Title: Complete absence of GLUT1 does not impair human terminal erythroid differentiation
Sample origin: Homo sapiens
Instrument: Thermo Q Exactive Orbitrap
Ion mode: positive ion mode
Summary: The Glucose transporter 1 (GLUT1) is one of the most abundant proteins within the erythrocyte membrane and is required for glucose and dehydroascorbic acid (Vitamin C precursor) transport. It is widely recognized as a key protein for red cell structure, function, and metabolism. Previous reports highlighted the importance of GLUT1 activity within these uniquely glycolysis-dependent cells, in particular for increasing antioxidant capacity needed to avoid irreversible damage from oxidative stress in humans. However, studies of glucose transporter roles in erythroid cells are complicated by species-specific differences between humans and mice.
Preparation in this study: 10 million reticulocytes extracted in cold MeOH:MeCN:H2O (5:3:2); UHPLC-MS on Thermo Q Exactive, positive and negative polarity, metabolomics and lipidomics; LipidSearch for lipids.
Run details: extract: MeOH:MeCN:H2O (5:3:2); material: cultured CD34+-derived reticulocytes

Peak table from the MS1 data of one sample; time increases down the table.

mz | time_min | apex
221.9305 | 0.57 | 1.8e4
116.0708 | 0.57 | 2.5e5
139.0977 | 0.57 | 1.6e5
140.0680 | 0.57 | 1.6e5
250.9495 | 0.57 | 7.8e4
198.0870 | 0.57 | 7.6e4
115.0868 | 0.57 | 7.0e4
86.0971 | 0.57 | 4.2e4
503.3176 | 0.57 | 4.0e4
225.2046 | 0.58 | 2.3e5
408.9184 | 0.58 | 2.0e5
133.0971 | 0.58 | 1.9e5
340.9311 | 0.58 | 1.6e5
168.1469 | 0.58 | 1.4e5
492.8796 | 0.58 | 1.3e5
141.1385 | 0.58 | 1.3e5
628.8540 | 0.58 | 1.2e5
135.0027 | 0.58 | 9.4e4
612.8801 | 0.58 | 8.4e4
306.8889 | 0.58 | 7.3e4
304.8917 | 0.58 | 2.6e5
298.1868 | 0.58 | 2.3e5
356.9050 | 0.58 | 1.8e5
169.0945 | 0.58 | 1.7e5
440.8664 | 0.58 | 1.6e5
156.0420 | 0.58 | 1.6e5
320.8658 | 0.58 | 1.6e5
177.0608 | 0.58 | 1.5e5
644.8281 | 0.58 | 1.2e5
560.8672 | 0.58 | 1.2e5
147.1621 | 0.58 | 1.1e5
372.8792 | 0.58 | 1.0e5
508.8537 | 0.58 | 9.4e4
193.0347 | 0.58 | 8.7e4
576.8406 | 0.58 | 7.8e4
114.0608 | 0.58 | 7.6e4
456.8403 | 0.58 | 7.4e4
117.1025 | 0.58 | 6.4e4
780.8023 | 0.58 | 5.8e4
155.0788 | 0.58 | 5.1e4
322.8635 | 0.58 | 4.9e4
158.1650 | 0.59 | 2.5e5
770.8492 | 0.59 | 2.3e5
922.7976 | 0.59 | 1.9e5
776.7909 | 0.59 | 1.7e5
838.8366 | 0.59 | 1.6e5
200.0404 | 0.59 | 1.5e5
216.0144 | 0.59 | 1.5e5
178.0584 | 0.59 | 1.3e5
742.7965 | 0.59 | 1.3e5
844.7781 | 0.59 | 1.0e5
852.7635 | 0.59 | 1.0e5
872.7839 | 0.59 | 9.7e4
827.7574 | 0.59 | 8.9e4
794.8101 | 0.59 | 6.6e4
157.0799 | 0.59 | 6.5e4
760.8182 | 0.59 | 6.5e4
317.1142 | 0.59 | 3.5e4
344.8578 | 0.59 | 2.6e5
714.7448 | 0.59 | 2.5e5
496.8066 | 0.59 | 2.5e5
918.7059 | 0.59 | 2.2e5
954.7452 | 0.59 | 2.2e5
970.7192 | 0.59 | 2.1e5
700.7687 | 0.59 | 2.1e5
564.7946 | 0.59 | 1.7e5
708.8047 | 0.59 | 1.7e5
278.8689 | 0.59 | 1.5e5
928.7393 | 0.59 | 8.9e4
972.7185 | 0.59 | 5.8e4
724.7800 | 0.60 | 2.3e5
706.9671 | 0.60 | 2.0e5
578.7706 | 0.60 | 2.0e5
808.7402 | 0.60 | 1.8e5
555.0189 | 0.60 | 1.8e5
792.7656 | 0.60 | 1.8e5
126.9208 | 0.60 | 1.7e5
623.0058 | 0.60 | 1.6e5
798.7074 | 0.60 | 1.2e5
195.0796 | 0.60 | 1.1e5
716.7436 | 0.60 | 9.5e4
648.7566 | 0.60 | 9.0e4
413.2656 | 0.60 | 6.1e4
452.9893 | 0.61 | 2.5e5
255.9776 | 0.61 | 2.5e5
188.1755 | 0.61 | 1.9e5
181.9614 | 0.61 | 1.0e5
165.9876 | 0.61 | 2.6e5
150.0137 | 0.61 | 2.1e5
303.0373 | 0.61 | 1.9e5
124.0961 | 0.61 | 1.6e5
206.0553 | 0.61 | 1.3e5
208.9725 | 0.61 | 1.1e5
553.1158 | 0.62 | 2.3e5
619.0791 | 0.62 | 2.2e5
149.9927 | 0.62 | 2.1e5
775.2395 | 0.62 | 2.1e5
693.0121 | 0.62 | 1.9e5
177.0245 | 0.62 | 1.9e5
691.0135 | 0.62 | 1.7e5
635.0534 | 0.62 | 1.7e5
390.9467 | 0.62 | 1.7e5
579.1263 | 0.62 | 1.2e5
808.9277 | 0.62 | 1.1e5
525.0527 | 0.62 | 6.3e4
199.9903 | 0.62 | 6.2e4
564.8225 | 0.62 | 2.5e5
180.0031 | 0.62 | 2.3e5
434.9289 | 0.62 | 2.3e5
212.8389 | 0.62 | 2.3e5
407.1565 | 0.62 | 2.2e5
246.7838 | 0.62 | 2.2e5
379.0017 | 0.62 | 2.2e5
101.0714 | 0.62 | 2.1e5
532.8741 | 0.62 | 2.1e5
404.6855 | 0.62 | 2.1e5
244.7867 | 0.62 | 2.1e5
422.6566 | 0.62 | 2.1e5
420.6593 | 0.62 | 2.0e5
418.9543 | 0.62 | 1.9e5
164.0292 | 0.62 | 1.9e5
546.8513 | 0.62 | 1.9e5
263.0734 | 0.62 | 1.9e5
228.8130 | 0.62 | 1.8e5
638.7544 | 0.62 | 1.8e5
550.8460 | 0.62 | 1.8e5
116.0345 | 0.62 | 1.7e5
140.9034 | 0.62 | 1.6e5
608.8042 | 0.62 | 1.6e5
254.8232 | 0.62 | 1.6e5
620.7839 | 0.62 | 1.5e5
198.8620 | 0.62 | 1.5e5
467.0939 | 0.62 | 1.5e5
230.8097 | 0.62 | 1.5e5
178.0085 | 0.62 | 1.4e5
274.7915 | 0.62 | 1.4e5
664.7652 | 0.62 | 1.4e5
610.8011 | 0.62 | 1.4e5
436.6335 | 0.62 | 1.4e5
214.0058 | 0.62 | 1.2e5
640.7511 | 0.62 | 1.2e5
193.9825 | 0.62 | 1.2e5
209.0123 | 0.62 | 1.2e5
346.7269 | 0.62 | 1.2e5
600.7991 | 0.62 | 1.2e5
318.7187 | 0.62 | 1.2e5
566.8194 | 0.62 | 1.1e5
696.7124 | 0.62 | 1.1e5
679.0824 | 0.62 | 1.1e5
410.9496 | 0.62 | 1.0e5
441.1503 | 0.62 | 1.0e5
408.9522 | 0.62 | 1.0e5
100.9174 | 0.62 | 1.0e5
280.9466 | 0.62 | 9.7e4
156.8774 | 0.62 | 9.5e4
186.8282 | 0.62 | 9.5e4
338.9051 | 0.62 | 8.0e4
195.9771 | 0.62 | 7.5e4
322.7135 | 0.62 | 7.4e4
275.0669 | 0.62 | 7.0e4
695.0551 | 0.62 | 6.7e4
158.0214 | 0.62 | 5.9e4
483.0682 | 0.62 | 5.8e4
262.7579 | 0.62 | 5.8e4
229.9800 | 0.63 | 2.3e5
221.0421 | 0.63 | 2.2e5
186.0161 | 0.63 | 2.2e5
214.8359 | 0.63 | 2.0e5
138.9064 | 0.63 | 1.7e5
245.9541 | 0.63 | 1.5e5
256.8206 | 0.63 | 1.5e5
154.8802 | 0.63 | 1.4e5
196.8649 | 0.63 | 1.3e5
142.0474 | 0.63 | 7.9e4
174.8488 | 0.63 | 6.6e4
216.0630 | 0.63 | 5.8e4
166.1073 | 0.63 | 2.0e5
279.0468 | 0.63 | 1.3e5
251.1238 | 0.63 | 7.0e4
133.0738 | 0.64 | 2.6e5
191.1024 | 0.64 | 2.5e5
114.0665 | 0.64 | 2.0e5
100.0398 | 0.64 | 2.0e5
476.9607 | 0.64 | 1.4e5
136.0481 | 0.64 | 1.2e5
229.0582 | 0.64 | 1.2e5
213.0844 | 0.64 | 9.5e4
298.8180 | 0.64 | 9.1e4
270.8097 | 0.64 | 8.9e4
335.0634 | 0.64 | 8.3e4
249.0716 | 0.64 | 7.9e4
550.8935 | 0.64 | 6.8e4
75.0561 | 0.64 | 4.6e4
411.2960 | 0.64 | 1.7e5
240.8593 | 0.64 | 1.0e5
154.0586 | 0.64 | 1.0e5
245.0764 | 0.64 | 7.6e4
489.1142 | 0.64 | 6.7e4
330.7659 | 0.64 | 6.2e4
326.9724 | 0.64 | 3.7e4
